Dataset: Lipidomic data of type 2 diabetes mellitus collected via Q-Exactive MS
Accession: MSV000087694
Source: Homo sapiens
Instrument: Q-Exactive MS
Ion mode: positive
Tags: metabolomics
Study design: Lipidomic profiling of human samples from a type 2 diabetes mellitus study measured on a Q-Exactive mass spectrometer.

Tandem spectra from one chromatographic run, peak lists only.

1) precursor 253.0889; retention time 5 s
<mass>59.0612 108.9268 116.9682 126.9371 132.9626 168.9839 195.0361</mass>
<y>100 27 50 4 9 15 45</y>

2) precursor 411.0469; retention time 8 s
<mass>59.0496 59.0612 69.0083 80.9482 81.0231 88.9592 92.0181 92.0234 153.8777 193.9418 217.0177 217.0386 219.0844 279.1913 340.8389</mass>
<y>3 25 3 4 3 3 4 12 3 3 100 5 3 3 3</y>

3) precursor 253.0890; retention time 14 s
<mass>59.0612 108.9268 116.9682 126.9372 132.9629 150.9558 168.9841 193.0032 195.0361</mass>
<y>100 28 44 6 6 4 17 4 50</y>

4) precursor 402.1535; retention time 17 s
<mass>68.9166 69.0454 70.0531 71.9345 83.0610 84.0689 89.0603 92.0193 118.0656 133.0859 173.0206 188.0683 198.0513 200.0688 212.0681 216.0631 241.0940 257.0892 359.1341 374.1471 402.1539</mass>
<y>2 2 13 2 5 3 4 11 4 3 14 5 4 6 7 6 20 11 5 100 13</y>

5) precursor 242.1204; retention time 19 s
<mass>59.9707 64.0113 83.8878 98.9758 104.9921 106.0653 116.9861 214.0895 242.1201</mass>
<y>2 2 2 13 2 35 5 3 100</y>

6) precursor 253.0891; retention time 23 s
<mass>59.0612 108.9269 116.9681 132.9629 168.9839 195.0361</mass>
<y>100 25 41 8 13 41</y>

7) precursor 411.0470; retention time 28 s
<mass>59.0611 92.0222 101.8849 108.9252 150.1337 187.1757 217.0179 238.0568</mass>
<y>19 11 3 3 3 3 100 3</y>

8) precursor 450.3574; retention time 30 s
<mass>56.0222 59.0612 60.0816 110.0359 149.0230 150.0265</mass>
<y>4 47 100 5 13 8</y>

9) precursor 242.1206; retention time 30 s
<mass>92.0217 98.9759 106.0654 116.9860 132.8574 158.0121 196.0780 201.0446 223.1295 242.1201</mass>
<y>3 13 35 7 2 2 3 2 2 100</y>

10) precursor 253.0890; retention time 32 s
<mass>59.0612 108.9268 116.9682 126.9374 132.9628 150.9554 168.9839 195.0360</mass>
<y>100 24 44 4 7 3 16 45</y>

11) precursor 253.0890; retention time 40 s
<mass>59.0612 108.9269 116.9682 132.9631 168.9838 193.0025 195.0360</mass>
<y>100 23 45 8 17 4 45</y>

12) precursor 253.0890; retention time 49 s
<mass>59.0612 108.9268 116.9681 126.9368 132.9631 168.9840 195.0359</mass>
<y>100 24 43 4 7 16 45</y>

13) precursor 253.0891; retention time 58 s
<mass>59.0612 108.9268 116.9682 132.9627 168.9839 195.0361</mass>
<y>100 25 43 8 15 40</y>

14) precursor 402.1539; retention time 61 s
<mass>69.0453 70.0043 70.0533 80.9467 83.0609 84.0687 92.0185 92.0234 96.0434 108.0814 173.0205 188.0673 198.0519 200.0679 212.0675 216.0623 229.0949 241.0943 355.4156 374.1475 375.1496 402.1529</mass>
<y>4 3 14 3 12 3 3 6 3 4 6 3 5 4 6 4 5 17 4 100 13 16</y>

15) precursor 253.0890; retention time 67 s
<mass>59.0612 108.9268 116.9682 126.9371 132.9629 168.9838 195.0361</mass>
<y>100 24 41 5 9 15 44</y>

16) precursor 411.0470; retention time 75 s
<mass>59.0612 92.0202 92.0252 186.8940 217.0180 218.0220 346.0933</mass>
<y>22 18 4 3 100 4 3</y>

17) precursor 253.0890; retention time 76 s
<mass>59.0612 92.0194 108.9268 116.9682 126.9373 132.9627 168.9840 195.0362</mass>
<y>100 2 26 54 6 7 20 51</y>

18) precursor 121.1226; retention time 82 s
<mass>53.0030 59.0499 60.0452 60.0533 62.0764 62.9297 65.0395 92.0203 93.0452</mass>
<y>100 33 80 30 13 27 15 24 88</y>

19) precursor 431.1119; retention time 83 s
<mass>90.9773 93.9076 101.0598 116.9681 122.0309 134.9789 152.9900 175.1688 177.0240 195.0362 208.1925 229.1930 237.0826 354.6519</mass>
<y>7 4 4 100 6 9 7 4 5 88 5 5 71 6</y>

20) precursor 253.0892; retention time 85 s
<mass>59.0612 108.9269 116.9682 126.9370 132.9629 150.9554 150.9735 168.9838 193.0028 195.0361</mass>
<y>100 28 54 5 9 3 2 20 2 48</y>

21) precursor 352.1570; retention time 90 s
<mass>70.0531 83.0610 95.0863 105.0703 109.0451 123.0244 138.0714 148.0558 150.0712 162.0716 179.0978 191.0981 212.0871 239.0983 253.1135 266.1089 280.1228 281.1325 324.1124 324.1506 325.1524 352.1573</mass>
<y>3 9 4 3 10 16 11 5 10 10 5 10 13 9 8 4 3 17 4 100 4 14</y>

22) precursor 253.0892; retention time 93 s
<mass>59.0612 104.1073 108.9268 116.9682 132.9633 150.9557 168.9839 193.0030 195.0361</mass>
<y>100 7 18 50 7 3 16 3 48</y>

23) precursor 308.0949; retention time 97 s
<mass>58.0659 114.0664 116.9682 134.9786 152.9890 195.0361 196.0395</mass>
<y>2 18 64 3 2 100 3</y>

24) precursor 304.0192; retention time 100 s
<mass>58.0659 60.0817 85.0289 95.0495 113.0154 113.0600 136.0215 137.0252 141.0100 169.0049 198.1230 304.0191</mass>
<y>2 2 21 2 11 3 100 2 31 37 2 88</y>

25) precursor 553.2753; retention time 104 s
<mass>59.0500 87.0445 89.0603 103.0395 133.0858 440.2155 441.2182</mass>
<y>5 2 13 2 6 100 12</y>

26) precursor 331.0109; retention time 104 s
<mass>57.0707 58.0659 71.0117 81.0704 84.0813 85.0290 98.9845 109.1013 116.0711 116.1070 123.1169 136.0480 137.0518 140.0683 140.1434 217.0178 218.0210 218.0394 228.0854 256.1304 286.0425 331.0096</mass>
<y>2 23 2 4 2 14 3 4 2 3 2 100 4 11 4 41 4 22 3 12 9 96</y>

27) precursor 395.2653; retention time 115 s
<mass>57.0707 58.0659 140.1431 234.1237 235.1075 244.1078 275.1750 318.1809 319.1844 350.2069 351.2103 395.2668</mass>
<y>8 6 3 4 4 2 3 53 4 100 7 11</y>

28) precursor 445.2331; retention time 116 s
<mass>59.0612 60.0816 105.0702 121.0647 387.1805</mass>
<y>100 12 10 2 2</y>

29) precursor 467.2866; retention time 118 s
<mass>50.0293 57.0707 59.0499 89.0601 125.0152 152.0260 154.0228 181.0613 195.0365 217.0185 250.1181 264.1335 273.1086 282.1445 283.1482 356.0526 358.0496 366.2021 367.2037 374.2430 450.2595 451.2615</mass>
<y>4 47 4 7 5 9 7 5 3 6 8 3 4 100 4 4 4 82 6 13 84 8</y>

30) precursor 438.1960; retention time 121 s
<mass>57.0707 209.1282 210.1313 293.2043 294.1871 302.1859 303.1891 376.2592 377.2619 378.2647 438.1957</mass>
<y>5 3 2 3 3 3 7 15 100 24 7</y>

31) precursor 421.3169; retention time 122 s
<mass>57.0707 209.1283 292.2020 293.1853 302.1863 376.2592 377.2622 421.3168</mass>
<y>4 4 4 5 9 100 11 21</y>

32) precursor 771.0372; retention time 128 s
<mass>57.0706 59.0499 89.0602 103.0757 133.0859 209.1278 292.2017 293.1858 294.1861 302.1860 303.1888 304.1931 376.2590 377.2621 378.2649 379.2675 393.2858 394.2887 395.2917</mass>
<y>4 8 13 3 5 2 2 2 3 4 5 2 58 100 62 6 6 10 6</y>

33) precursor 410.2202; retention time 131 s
<mass>57.0707 59.0499 140.0260 142.0232 159.0318 159.1382 217.0177 242.1055 243.0892 252.0895 262.0446 273.1591 309.1373 326.1621 327.1445 336.1471 392.2104 392.2800 410.2202</mass>
<y>16 1 2 1 1 1 16 3 5 2 1 1 1 9 3 8 1 1 100</y>

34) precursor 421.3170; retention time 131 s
<mass>57.0708 209.1278 292.2021 293.1849 302.1854 376.2591 377.2622 421.3170</mass>
<y>4 3 5 6 9 100 12 21</y>

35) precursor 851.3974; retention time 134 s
<mass>59.0499 87.0446 89.0602 101.0966 103.0756 133.0859 159.1377 303.1194 437.1931 438.1967</mass>
<y>13 2 13 3 4 4 5 2 100 9</y>

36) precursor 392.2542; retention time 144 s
<mass>57.0707 71.0862 85.0288 92.0231 102.0917 116.0708 140.0260 149.0232 150.0265 152.0259 167.0336 207.1125 224.1388 262.0446 283.0838 290.1858 308.1964 309.1990 374.2433 375.2482 376.2589 392.2532</mass>
<y>57 11 4 3 3 3 51 100 12 3 10 20 15 9 12 3 58 3 39 4 23 66</y>

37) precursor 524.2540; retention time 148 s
<mass>57.0707 59.0499 59.0612 83.0497 117.0101 135.0206 147.0206 165.0309 175.0153 181.0255 231.0777 275.0671 313.1179 321.0280 331.1300 339.0407 377.0914 387.1928 395.1013 433.1532 451.1640 452.1681</mass>
<y>3 3 4 11 9 3 4 10 15 4 4 5 3 3 34 3 10 14 21 12 100 9</y>

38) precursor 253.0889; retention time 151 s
<mass>57.0707 59.0612 81.0706 108.9268 116.9682 126.9371 132.9629 141.0548 150.9554 165.0866 168.9839 195.0360 197.1168 210.1196 210.1554</mass>
<y>4 100 4 22 46 4 7 4 5 2 16 47 8 12 4</y>

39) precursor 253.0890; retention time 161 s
<mass>59.0612 108.9268 116.9681 132.9630 150.9556 168.9839 195.0361</mass>
<y>100 18 46 6 4 16 45</y>

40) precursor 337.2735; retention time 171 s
<mass>55.0550 57.0343 67.0548 69.0706 79.0549 81.0705 83.0857 91.0545 93.0702 95.0860 97.1014 105.0702 107.0856 109.1013 119.0860 121.1012 122.0544 123.1166 133.0646 133.1008 135.1165 337.2726</mass>
<y>8 8 20 27 5 34 13 5 8 30 9 4 8 17 8 9 13 13 8 4 5 100</y>

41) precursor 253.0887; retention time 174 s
<mass>59.0612 69.0706 81.0704 83.0861 92.0186 92.0242 95.0861 98.9846 108.9269 109.1013 116.9682 126.9374 132.9629 168.9838 193.0031 195.0360</mass>
<y>100 3 4 2 3 3 2 5 24 5 45 2 7 13 3 43</y>

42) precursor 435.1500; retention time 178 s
<mass>59.0612 83.0497 92.0213 98.0968 99.0444 102.0554 117.0100 123.0263 125.0153 140.0260 152.0259 158.1175 165.0308 183.0410 229.0024 237.1145 262.0451 265.1082 268.1084 325.1306 376.2579 435.1495</mass>
<y>4 3 4 4 3 25 8 9 4 100 14 18 11 14 17 7 45 4 3 28 7 81</y>

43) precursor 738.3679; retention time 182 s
<mass>60.0815 86.0969 104.1074 124.9998 184.0731 544.3396 545.3439</mass>
<y>3 16 4 7 100 23 3</y>

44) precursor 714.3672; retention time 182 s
<mass>59.0499 60.0816 86.0970 89.0602 124.9998 184.0732 520.3397 521.3434</mass>
<y>3 3 14 4 7 100 22 3</y>

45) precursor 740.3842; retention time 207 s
<mass>59.0498 60.0814 86.0970 89.0604 92.0217 104.1072 125.0000 184.0732 185.0762 546.3548 547.3573</mass>
<y>3 3 13 4 2 5 6 100 3 24 2</y>

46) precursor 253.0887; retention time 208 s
<mass>59.0612 95.0857 108.9268 116.9682 126.9370 132.9633 150.9558 168.9840 193.0033 195.0361</mass>
<y>100 5 28 45 7 8 3 21 3 46</y>

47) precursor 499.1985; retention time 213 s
<mass>59.0612 60.0815 86.0969 87.1002 104.1072 124.9998 127.0042 184.0732 185.0768 186.0777 187.0811 250.9838 457.1507 480.3359 499.1983</mass>
<y>7 5 21 7 4 11 3 100 44 40 2 11 8 2 22</y>

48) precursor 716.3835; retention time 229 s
<mass>60.0814 86.0969 104.1073 124.9998 184.0732 522.3553 523.3585</mass>
<y>3 13 2 7 100 24 3</y>

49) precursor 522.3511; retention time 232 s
<mass>60.0816 86.0970 124.9998 184.0732 522.3550</mass>
<y>3 15 8 100 12</y>

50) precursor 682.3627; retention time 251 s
<mass>57.0707 83.0496 92.0198 141.0696 147.1165 163.0156 175.0157 227.0473 239.0467 337.0232 393.0868 393.1350 469.1172 499.4483 525.1797 526.1832 581.1677 581.2420 582.2474 637.3044 638.3080 682.3624</mass>
<y>11 13 6 2 11 2 2 2 7 48 20 2 7 2 31 2 2 66 8 75 8 100</y>

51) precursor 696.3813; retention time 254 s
<mass>57.0707 59.0611 60.0815 83.0496 147.1167 337.0238 393.0859 469.1065 525.1798 581.2266 637.2850</mass>
<y>3 100 93 4 5 11 5 2 10 16 23</y>

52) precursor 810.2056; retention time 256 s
<mass>92.0231 184.0735 498.1498 557.1629 558.1664 615.1752 616.1760 617.1808 810.2114</mass>
<y>2 3 13 41 5 3 100 13 5</y>

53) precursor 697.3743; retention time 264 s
<mass>59.0612 60.0816 83.0497 89.0600 92.0237 104.1074 175.0153 331.1303 387.1923 433.1526 445.2687 504.3446 639.3192 697.3712</mass>
<y>100 11 4 4 5 5 4 11 5 10 3 8 12 18</y>

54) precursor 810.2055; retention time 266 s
<mass>498.1504 557.1637 558.1700 616.1766 617.1777 810.2025</mass>
<y>13 41 5 100 15 4</y>

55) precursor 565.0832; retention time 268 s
<mass>89.0602 116.9681 118.9836 133.0861 152.9894 159.0148 184.8562 195.0360 196.0400 217.0175 268.9483 310.9968 329.0075 371.0540 372.0576 547.3316</mass>
<y>10 63 3 4 2 4 3 100 3 2 7 6 10 65 3 3</y>

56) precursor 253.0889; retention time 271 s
<mass>59.0612 108.9268 116.9682 126.9371 132.9629 150.9555 168.9839 193.0027 195.0360</mass>
<y>100 28 49 4 8 2 19 4 44</y>

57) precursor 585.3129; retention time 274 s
<mass>73.0291 89.0603 102.0553 116.9682 195.0360 465.2356</mass>
<y>2 3 12 67 100 2</y>

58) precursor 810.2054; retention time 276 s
<mass>177.0905 184.0737 422.2648 498.1495 499.1542 557.1628 558.1660 616.1766 617.1787 810.1997</mass>
<y>9 5 2 16 2 51 6 100 15 7</y>

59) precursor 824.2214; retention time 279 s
<mass>70.0221 498.1501 499.1529 557.1636 571.1777 630.1915 631.1949 824.2137</mass>
<y>4 12 4 19 16 100 17 4</y>

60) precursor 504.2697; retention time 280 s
<mass>52.0328 56.0279 56.0304 60.0814 92.0206 95.0859 104.1072 348.2484 445.2676 450.2829 468.2928 469.2964 504.2698</mass>
<y>2 2 5 2 2 2 11 2 9 2 75 5 100</y>

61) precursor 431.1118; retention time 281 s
<mass>60.0817 81.0705 92.0236 95.0858 116.9682 134.9787 152.9888 174.8049 195.0361 237.0824</mass>
<y>3 3 3 3 100 9 3 2 80 65</y>

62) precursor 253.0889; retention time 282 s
<mass>59.0612 108.9268 116.9681 126.9373 132.9627 150.9553 168.9842 193.0030 195.0361 211.0314</mass>
<y>100 37 53 7 11 5 26 6 44 3</y>

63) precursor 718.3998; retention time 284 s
<mass>60.0815 86.0969 124.9998 184.0731 185.0765 524.3709 525.3740</mass>
<y>3 12 6 100 2 23 3</y>
